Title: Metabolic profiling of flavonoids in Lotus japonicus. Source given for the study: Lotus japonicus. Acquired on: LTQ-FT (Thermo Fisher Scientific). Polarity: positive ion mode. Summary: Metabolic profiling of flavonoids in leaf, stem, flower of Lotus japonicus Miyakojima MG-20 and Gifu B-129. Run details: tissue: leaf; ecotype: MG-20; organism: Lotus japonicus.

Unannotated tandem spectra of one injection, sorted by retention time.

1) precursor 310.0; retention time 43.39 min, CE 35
176.9(12%)
201.9(12%)
204.0(26%)
208.9(9%)
243.9(25%)
245.0(19%)
246.0(64%)
247.0(17%)
266.9(9%)
267.8(56%)
268.8(11%)
281.0(17%)
282.0(100%)
282.9(15%)

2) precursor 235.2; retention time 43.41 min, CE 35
86.0(100%)
87.0(5%)

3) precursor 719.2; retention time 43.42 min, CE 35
403.0(3%)
499.1(46%)
500.0(12%)
500.2(12%)
543.1(100%)
544.1(27%)
675.0(15%)
676.0(5%)

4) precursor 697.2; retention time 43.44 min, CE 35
297.0(85%)
314.9(30%)
339.0(43%)
381.1(45%)
455.0(33%)
466.9(32%)
484.9(95%)
502.9(100%)
520.7(84%)
520.9(83%)
643.0(49%)
660.8(38%)
678.8(51%)
679.0(57%)

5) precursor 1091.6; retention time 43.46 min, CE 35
421.2(37%)
439.2(50%)
456.9(25%)
457.2(30%)
571.1(18%)
588.8(24%)
597.1(49%)
615.1(93%)
632.9(16%)
753.1(26%)
764.8(69%)
782.7(23%)
929.2(17%)
944.9(100%)

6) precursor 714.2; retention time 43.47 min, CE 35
273.0(33%)
297.0(81%)
314.9(25%)
315.1(28%)
339.0(45%)
363.0(18%)
381.1(41%)
454.9(34%)
467.0(30%)
484.9(100%)
490.8(26%)
502.8(39%)
520.8(33%)
642.9(25%)

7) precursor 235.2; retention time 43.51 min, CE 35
86.0(100%)
87.0(6%)

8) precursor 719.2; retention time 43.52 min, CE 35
403.0(2%)
499.1(56%)
500.1(16%)
543.1(100%)
544.1(23%)
675.1(17%)
675.9(4%)
676.1(4%)

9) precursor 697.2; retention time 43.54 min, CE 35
297.0(62%)
339.1(30%)
381.0(31%)
466.9(49%)
484.9(100%)
502.8(75%)
503.0(62%)
520.8(65%)
624.9(29%)
642.8(43%)
643.1(43%)
660.9(29%)
663.1(40%)
678.7(35%)

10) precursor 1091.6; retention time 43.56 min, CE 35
421.2(23%)
439.2(28%)
457.2(17%)
571.2(8%)
579.2(10%)
588.8(8%)
597.2(21%)
615.1(42%)
620.9(6%)
752.7(8%)
753.0(9%)
764.8(23%)
782.9(7%)
945.0(100%)

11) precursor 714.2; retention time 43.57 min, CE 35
273.0(23%)
297.0(88%)
315.0(23%)
339.0(52%)
381.0(60%)
454.7(25%)
455.0(27%)
467.0(30%)
484.9(100%)
486.1(21%)
491.0(23%)
502.8(37%)
520.7(36%)
643.0(20%)

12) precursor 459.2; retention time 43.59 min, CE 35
135.0(8%)
175.0(15%)
193.1(13%)
211.0(100%)
397.0(5%)
423.0(22%)
440.6(5%)
440.8(6%)
441.0(6%)

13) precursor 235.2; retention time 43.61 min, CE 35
85.9(100%)
86.9(7%)

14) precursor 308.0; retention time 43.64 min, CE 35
174.9(8%)
177.0(6%)
179.9(6%)
201.9(36%)
203.0(4%)
208.0(7%)
209.0(14%)
215.9(5%)
244.0(97%)
245.0(22%)
265.9(66%)
266.9(7%)
279.9(100%)
281.0(12%)

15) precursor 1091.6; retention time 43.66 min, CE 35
421.2(24%)
439.1(38%)
456.8(10%)
457.1(16%)
457.4(16%)
597.1(20%)
597.4(9%)
614.7(24%)
615.1(54%)
633.0(11%)
752.6(11%)
764.5(20%)
765.0(14%)
945.0(100%)

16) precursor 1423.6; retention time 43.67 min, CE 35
435.2(20%)
579.2(19%)
597.0(53%)
597.4(20%)
615.0(75%)
755.0(89%)
772.4(21%)
773.0(65%)
790.7(38%)
791.0(51%)
952.4(40%)
952.9(100%)
1115.0(62%)
1277.1(66%)

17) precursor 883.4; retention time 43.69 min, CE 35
534.1(21%)
535.2(7%)
566.2(11%)
675.1(80%)
676.0(27%)
707.1(48%)
707.7(6%)
708.2(15%)
710.1(16%)
742.1(14%)
851.1(100%)
852.1(40%)
865.2(15%)
866.0(7%)

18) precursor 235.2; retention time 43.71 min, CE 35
86.0(100%)
87.0(6%)

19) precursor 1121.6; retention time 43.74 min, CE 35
863.3(3%)
898.5(3%)
994.5(8%)
1037.5(5%)
1065.5(100%)
1095.5(3%)
1095.7(3%)
1105.5(24%)

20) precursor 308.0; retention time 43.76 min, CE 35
174.9(9%)
177.1(9%)
180.0(5%)
201.9(29%)
208.0(7%)
209.0(13%)
222.9(5%)
244.0(100%)
245.0(25%)
246.0(6%)
265.9(58%)
266.9(9%)
279.9(96%)
280.9(12%)

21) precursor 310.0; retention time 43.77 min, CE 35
176.9(15%)
201.9(17%)
203.9(25%)
208.0(11%)
208.9(9%)
244.0(33%)
245.0(19%)
246.0(62%)
246.9(18%)
266.9(10%)
267.8(67%)
280.9(10%)
281.9(100%)
282.8(11%)

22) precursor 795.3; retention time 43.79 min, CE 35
460.2(5%)
510.1(4%)
601.1(15%)
602.2(7%)
633.1(36%)
634.1(11%)
640.1(9%)
641.1(6%)
672.1(44%)
673.1(15%)
763.2(100%)
764.2(36%)
771.5(4%)
777.1(3%)

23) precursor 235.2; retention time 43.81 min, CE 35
85.9(100%)
86.9(7%)

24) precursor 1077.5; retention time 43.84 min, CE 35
421.2(54%)
439.1(62%)
457.1(29%)
457.3(30%)
553.2(20%)
579.2(21%)
597.1(52%)
615.1(100%)
633.1(17%)
764.6(32%)
764.8(35%)
765.0(26%)
944.7(18%)
945.1(63%)

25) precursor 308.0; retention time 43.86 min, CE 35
174.9(11%)
177.0(4%)
179.9(5%)
201.9(34%)
208.0(8%)
209.0(15%)
215.9(4%)
237.9(4%)
243.9(84%)
244.9(23%)
265.9(60%)
266.9(5%)
280.0(100%)
281.0(13%)

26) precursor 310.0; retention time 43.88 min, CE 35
174.9(7%)
176.9(14%)
201.9(10%)
203.9(24%)
208.9(8%)
209.9(8%)
243.9(26%)
244.9(21%)
246.0(68%)
246.9(14%)
267.8(64%)
281.0(12%)
281.9(100%)
282.9(11%)

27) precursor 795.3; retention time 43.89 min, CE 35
510.2(3%)
601.1(13%)
601.9(3%)
602.2(4%)
633.0(23%)
634.1(6%)
640.2(7%)
641.2(5%)
672.2(34%)
673.1(9%)
733.3(4%)
762.3(3%)
763.1(100%)
764.2(36%)

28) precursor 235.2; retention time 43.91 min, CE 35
85.9(100%)
86.9(6%)

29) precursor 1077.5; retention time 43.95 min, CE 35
421.2(54%)
439.1(66%)
457.1(29%)
570.9(15%)
571.2(16%)
579.0(13%)
579.3(17%)
588.8(13%)
597.1(56%)
615.1(100%)
633.0(14%)
764.7(37%)
765.0(32%)
945.0(48%)

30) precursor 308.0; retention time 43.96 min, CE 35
174.9(13%)
176.9(6%)
179.9(4%)
201.9(36%)
208.0(8%)
209.0(13%)
216.0(3%)
237.9(6%)
243.9(92%)
245.0(22%)
265.9(55%)
266.8(7%)
280.0(100%)
281.0(10%)

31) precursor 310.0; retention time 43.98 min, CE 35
176.9(14%)
201.8(15%)
203.8(18%)
209.1(14%)
244.0(39%)
244.9(18%)
245.9(72%)
246.9(21%)
266.9(13%)
267.8(68%)
268.9(11%)
280.9(17%)
281.9(100%)
283.0(13%)

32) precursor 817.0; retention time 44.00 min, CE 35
242.0(11%)
343.9(14%)
345.9(18%)
437.9(42%)
438.9(9%)
439.9(100%)
440.9(21%)
441.9(52%)
457.3(8%)
531.7(9%)
533.9(13%)
785.0(10%)
785.3(9%)
786.2(8%)

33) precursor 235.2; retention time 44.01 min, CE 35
85.9(100%)
86.9(6%)

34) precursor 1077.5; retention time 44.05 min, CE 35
421.2(59%)
439.2(67%)
457.1(28%)
571.0(22%)
579.1(18%)
588.9(21%)
597.1(41%)
615.1(100%)
632.9(19%)
764.8(55%)
894.3(16%)
944.7(21%)
945.0(26%)
976.8(19%)

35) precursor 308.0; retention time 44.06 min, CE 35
174.9(14%)
177.0(9%)
180.0(5%)
201.8(32%)
208.0(9%)
209.0(10%)
215.9(3%)
237.8(6%)
243.9(100%)
245.0(28%)
265.9(69%)
266.8(5%)
279.9(89%)
280.9(12%)

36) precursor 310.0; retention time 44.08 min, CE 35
176.9(15%)
201.9(13%)
203.9(28%)
208.0(7%)
209.0(9%)
244.0(38%)
245.0(24%)
246.0(62%)
246.9(17%)
266.8(10%)
267.8(62%)
281.0(15%)
281.9(100%)
282.9(14%)

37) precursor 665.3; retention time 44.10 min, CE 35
450.1(14%)
476.1(12%)
493.9(30%)
495.0(10%)
508.1(20%)
573.1(7%)
605.1(22%)
606.1(11%)
615.0(12%)
629.0(12%)
633.1(100%)
634.1(40%)
647.1(26%)
648.1(7%)

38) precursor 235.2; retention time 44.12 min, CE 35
85.9(100%)
87.0(5%)

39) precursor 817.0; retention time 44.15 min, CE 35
242.0(6%)
343.9(10%)
345.9(16%)
347.9(6%)
437.9(40%)
438.9(8%)
439.9(100%)
440.9(19%)
441.9(36%)
457.1(4%)
531.9(6%)
533.9(9%)
535.9(5%)
619.0(6%)

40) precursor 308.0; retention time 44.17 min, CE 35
174.9(13%)
177.0(6%)
180.0(6%)
201.9(34%)
207.9(9%)
209.0(16%)
215.9(4%)
244.0(100%)
245.0(21%)
245.9(4%)
265.9(65%)
266.8(7%)
279.9(97%)
280.9(12%)

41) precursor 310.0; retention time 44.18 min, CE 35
176.9(11%)
202.0(14%)
204.0(23%)
208.0(5%)
209.0(8%)
244.0(28%)
245.0(21%)
246.0(69%)
247.0(17%)
266.9(7%)
267.9(66%)
280.9(11%)
281.9(100%)
282.9(11%)

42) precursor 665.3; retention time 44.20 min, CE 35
450.2(13%)
476.1(13%)
494.0(33%)
494.9(7%)
508.1(17%)
573.1(8%)
605.1(24%)
606.1(9%)
615.1(10%)
629.1(8%)
633.1(100%)
634.1(29%)
647.0(24%)
648.1(7%)

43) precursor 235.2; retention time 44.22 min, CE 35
85.9(100%)
86.9(7%)

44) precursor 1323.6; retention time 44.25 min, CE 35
423.1(26%)
441.2(25%)
581.1(19%)
581.3(25%)
598.8(26%)
599.2(63%)
616.8(42%)
617.1(24%)
796.9(19%)
1176.6(30%)
1177.0(100%)
1177.5(19%)
1246.8(23%)
1306.8(18%)

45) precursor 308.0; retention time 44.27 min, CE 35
174.9(12%)
176.9(9%)
201.9(36%)
207.9(9%)
209.0(11%)
237.9(4%)
243.9(93%)
245.0(22%)
245.9(6%)
265.8(57%)
266.9(7%)
279.9(100%)
281.0(12%)
282.0(5%)

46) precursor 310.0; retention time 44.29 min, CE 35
177.0(12%)
201.9(14%)
203.8(20%)
209.0(15%)
243.9(35%)
244.8(21%)
245.0(22%)
246.0(72%)
246.9(26%)
266.8(11%)
267.8(70%)
280.9(14%)
281.9(100%)
283.0(16%)

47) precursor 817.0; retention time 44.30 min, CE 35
242.0(11%)
343.9(15%)
345.9(16%)
347.9(9%)
437.9(47%)
438.8(9%)
439.9(100%)
440.9(20%)
441.8(47%)
533.8(15%)
655.1(8%)
785.2(7%)
786.4(7%)
800.9(6%)

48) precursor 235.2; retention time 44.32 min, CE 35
86.0(100%)
86.9(6%)

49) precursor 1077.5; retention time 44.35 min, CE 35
421.0(40%)
439.1(63%)
597.0(42%)
615.1(100%)
764.8(35%)
765.1(42%)
782.9(60%)
939.5(31%)
982.7(42%)
1018.0(52%)
1021.6(64%)
1029.1(62%)
1046.1(31%)
1060.1(36%)

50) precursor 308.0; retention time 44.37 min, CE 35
174.9(15%)
177.0(9%)
179.9(4%)
201.9(38%)
202.9(4%)
208.0(11%)
209.0(14%)
215.9(4%)
243.9(89%)
244.9(29%)
265.8(62%)
266.8(9%)
279.8(100%)
280.9(12%)

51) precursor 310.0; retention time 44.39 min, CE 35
176.9(13%)
201.8(13%)
203.9(23%)
209.1(8%)
243.9(30%)
245.0(23%)
246.0(69%)
246.9(18%)
266.8(9%)
267.8(57%)
268.8(8%)
281.0(12%)
281.9(100%)
282.9(11%)

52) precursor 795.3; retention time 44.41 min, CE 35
510.1(4%)
601.1(52%)
602.1(14%)
632.2(4%)
633.0(55%)
634.1(6%)
640.1(9%)
641.0(3%)
672.1(20%)
673.1(7%)
745.2(3%)
763.1(100%)
764.2(37%)
777.2(6%)

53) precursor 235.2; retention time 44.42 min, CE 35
85.9(100%)
86.9(5%)

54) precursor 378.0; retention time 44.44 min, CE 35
307.9(3%)
308.9(11%)
309.9(100%)
310.9(13%)

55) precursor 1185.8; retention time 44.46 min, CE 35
1026.3(83%)
1026.5(75%)
1026.7(78%)
1029.5(51%)
1033.7(47%)
1048.5(100%)
1049.0(47%)
1049.2(43%)
1050.2(42%)
1050.5(51%)
1094.1(43%)
1138.8(41%)
1139.1(65%)
1143.8(52%)

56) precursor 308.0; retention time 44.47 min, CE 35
174.9(10%)
177.0(4%)
180.0(5%)
201.9(43%)
208.0(7%)
209.0(10%)
216.0(4%)
243.9(91%)
245.0(24%)
245.9(5%)
265.9(56%)
266.8(6%)
280.0(100%)
281.0(15%)

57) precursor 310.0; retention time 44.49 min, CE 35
176.9(11%)
201.9(16%)
203.9(27%)
209.0(9%)
244.0(37%)
245.0(26%)
246.0(73%)
246.9(23%)
266.9(8%)
267.9(65%)
268.9(9%)
280.9(12%)
281.9(100%)
282.9(13%)

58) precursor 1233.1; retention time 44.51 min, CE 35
947.4(66%)
953.9(50%)
964.6(52%)
1020.4(53%)
1026.3(97%)
1027.2(58%)
1034.8(54%)
1048.7(99%)
1048.9(100%)
1098.4(70%)
1138.8(55%)
1208.7(59%)
1215.3(62%)
1217.6(62%)

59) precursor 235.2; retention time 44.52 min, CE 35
86.0(100%)
86.9(6%)

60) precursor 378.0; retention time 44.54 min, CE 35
307.9(4%)
308.9(15%)
309.9(100%)
310.9(11%)

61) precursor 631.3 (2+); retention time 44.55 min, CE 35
386.9(24%)
396.0(15%)
467.9(27%)
468.6(10%)
469.0(12%)
476.9(100%)
549.9(62%)
550.4(24%)
557.9(87%)
558.3(30%)
614.8(11%)
777.0(16%)
953.0(33%)
954.0(11%)

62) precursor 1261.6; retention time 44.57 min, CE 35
435.2(14%)
453.2(15%)
596.6(11%)
597.0(34%)
614.9(54%)
755.0(55%)
755.3(38%)
772.9(31%)
777.1(14%)
791.0(53%)
952.6(24%)
953.0(95%)
1098.9(16%)
1115.0(100%)

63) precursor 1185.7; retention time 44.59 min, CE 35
1002.5(43%)
1026.2(44%)
1026.6(100%)
1035.1(36%)
1045.6(43%)
1048.6(48%)
1049.2(72%)
1050.4(59%)
1094.5(51%)
1138.7(34%)
1139.5(52%)
1150.1(41%)
1156.4(39%)
1158.4(40%)

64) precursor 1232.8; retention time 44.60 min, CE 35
939.6(37%)
1002.8(33%)
1026.4(62%)
1030.2(40%)
1035.0(54%)
1035.2(43%)
1049.0(37%)
1084.9(39%)
1087.2(39%)
1114.9(34%)
1138.6(35%)
1138.8(33%)
1182.8(48%)
1214.8(100%)

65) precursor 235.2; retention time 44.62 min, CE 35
86.0(100%)
86.9(6%)

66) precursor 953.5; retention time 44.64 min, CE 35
407.3(12%)
407.4(10%)
435.2(32%)
453.2(37%)
471.1(9%)
579.1(12%)
597.0(33%)
611.1(13%)
614.8(29%)
615.1(39%)
755.1(22%)
772.9(25%)
773.1(31%)
791.0(100%)

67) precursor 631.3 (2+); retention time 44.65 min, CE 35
386.8(20%)
395.9(9%)
461.7(8%)
467.9(26%)
468.8(16%)
476.9(100%)
477.4(14%)
549.9(49%)
557.9(47%)
558.3(11%)
615.1(7%)
777.0(20%)
790.9(11%)
953.0(23%)

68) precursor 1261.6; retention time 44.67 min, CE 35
435.3(18%)
453.3(29%)
579.2(13%)
597.0(37%)
615.1(68%)
755.1(69%)
772.9(54%)
773.2(35%)
790.9(77%)
953.0(100%)
1098.9(25%)
1115.0(97%)
1234.3(23%)
1236.8(14%)

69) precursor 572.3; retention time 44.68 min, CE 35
230.9(74%)
248.9(38%)
302.9(30%)
342.9(29%)
360.3(12%)
360.9(48%)
388.8(83%)
389.8(13%)
406.8(100%)
407.9(20%)
424.6(70%)
424.8(80%)
541.8(22%)
542.2(13%)

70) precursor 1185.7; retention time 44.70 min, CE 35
924.7(44%)
945.3(64%)
1026.2(93%)
1026.6(75%)
1029.3(41%)
1035.1(41%)
1049.1(49%)
1050.3(100%)
1094.5(47%)
1094.8(47%)
1098.3(47%)
1098.8(41%)
1115.0(48%)
1164.5(52%)

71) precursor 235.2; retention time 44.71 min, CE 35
85.9(100%)
86.9(6%)

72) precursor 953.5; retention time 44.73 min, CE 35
395.1(9%)
435.2(30%)
453.2(32%)
471.1(11%)
579.3(6%)
597.0(22%)
611.0(9%)
611.3(9%)
615.1(32%)
646.9(9%)
755.1(12%)
773.0(28%)
791.0(100%)
936.5(6%)

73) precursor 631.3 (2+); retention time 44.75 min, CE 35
290.0(25%)
298.9(26%)
386.9(30%)
395.9(24%)
467.9(84%)
468.9(41%)
476.8(72%)
477.0(78%)
549.8(100%)
550.2(42%)
557.8(41%)
776.8(40%)
777.1(62%)
953.0(46%)

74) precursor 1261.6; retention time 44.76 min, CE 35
453.1(47%)
596.9(61%)
597.2(38%)
615.0(81%)
755.0(77%)
773.0(90%)
775.4(40%)
790.5(38%)
791.0(97%)
791.3(57%)
952.6(69%)
952.9(83%)
1074.8(39%)
1115.0(100%)

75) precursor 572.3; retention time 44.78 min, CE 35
230.9(73%)
248.8(35%)
302.8(22%)
303.0(21%)
342.9(33%)
360.6(39%)
360.9(53%)
370.9(15%)
388.9(73%)
406.0(16%)
406.8(100%)
424.7(99%)
541.4(39%)
541.7(32%)

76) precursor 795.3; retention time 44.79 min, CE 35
449.1(4%)
460.2(3%)
601.1(25%)
601.9(3%)
602.2(4%)
633.1(24%)
640.1(16%)
641.2(3%)
672.2(34%)
673.2(6%)
762.0(4%)
763.1(100%)
764.1(26%)

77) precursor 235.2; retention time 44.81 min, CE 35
86.0(100%)
86.9(5%)

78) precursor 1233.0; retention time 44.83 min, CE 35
1026.3(80%)
1026.8(50%)
1035.0(71%)
1045.7(71%)
1045.8(52%)
1048.9(85%)
1094.3(67%)
1098.6(76%)
1098.9(59%)
1114.4(58%)
1138.6(100%)
1209.5(69%)
1214.2(81%)

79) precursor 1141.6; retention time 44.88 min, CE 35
1000.0(42%)
1002.5(45%)
1003.2(40%)
1026.2(47%)
1026.5(100%)
1026.7(60%)
1027.0(70%)
1029.2(50%)
1049.1(46%)
1081.5(94%)
1082.4(47%)
1084.9(43%)
1114.7(51%)
1122.4(47%)

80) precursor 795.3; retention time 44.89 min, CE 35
601.2(8%)
602.1(3%)
633.1(5%)
640.1(5%)
641.3(2%)
672.1(7%)
673.1(2%)
763.2(100%)
764.1(37%)

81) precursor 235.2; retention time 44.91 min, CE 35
85.9(100%)
86.9(5%)

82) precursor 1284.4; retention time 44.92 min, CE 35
956.2(50%)
998.3(47%)
1015.3(57%)
1026.6(61%)
1033.7(71%)
1049.0(48%)
1114.8(70%)
1138.5(46%)
1139.0(100%)
1139.3(81%)
1161.3(53%)
1223.3(66%)
1254.3(49%)
1265.3(47%)

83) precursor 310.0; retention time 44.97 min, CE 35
176.9(16%)
201.8(14%)
203.9(23%)
209.0(9%)
210.0(8%)
243.9(35%)
245.0(21%)
246.0(74%)
246.9(23%)
266.9(7%)
267.8(71%)
280.9(14%)
281.9(100%)
282.9(12%)

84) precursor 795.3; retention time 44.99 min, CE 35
601.1(10%)
602.2(3%)
633.1(7%)
640.1(3%)
672.1(6%)
673.1(2%)
763.2(100%)
764.1(44%)

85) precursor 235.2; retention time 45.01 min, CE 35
85.9(100%)
86.9(5%)

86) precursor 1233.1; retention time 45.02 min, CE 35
1026.4(40%)
1026.9(49%)
1033.5(38%)
1033.8(49%)
1034.8(55%)
1035.7(56%)
1045.8(53%)
1048.3(36%)
1048.7(100%)
1049.3(45%)
1049.6(67%)
1049.8(72%)
1064.5(40%)
1108.8(50%)

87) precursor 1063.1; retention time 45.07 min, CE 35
829.9(18%)
909.7(23%)
924.8(29%)
927.1(21%)
1026.2(100%)
1026.6(64%)
1027.0(52%)
1027.4(21%)
1031.2(21%)
1033.2(18%)
1033.7(22%)
1043.4(29%)
1044.0(20%)
1049.2(25%)

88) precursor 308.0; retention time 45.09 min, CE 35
174.8(10%)
180.0(4%)
201.9(36%)
207.9(7%)
209.0(11%)
222.9(5%)
237.8(5%)
244.0(99%)
245.0(23%)
246.0(5%)
265.8(52%)
266.9(5%)
280.0(100%)
281.0(10%)

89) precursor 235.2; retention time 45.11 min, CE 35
85.9(100%)
86.9(5%)
194.8(3%)

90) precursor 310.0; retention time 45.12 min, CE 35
177.0(16%)
201.9(16%)
202.8(7%)
203.9(25%)
209.0(11%)
243.9(36%)
244.9(18%)
245.9(65%)
246.9(20%)
266.8(10%)
267.8(71%)
280.9(13%)
281.9(100%)
282.9(14%)

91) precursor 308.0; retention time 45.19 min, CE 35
174.8(10%)
177.0(5%)
201.9(31%)
202.9(3%)
207.8(4%)
208.0(6%)
209.0(10%)
237.8(4%)
243.9(81%)
245.0(24%)
265.9(59%)
266.9(6%)
279.9(100%)
280.9(14%)
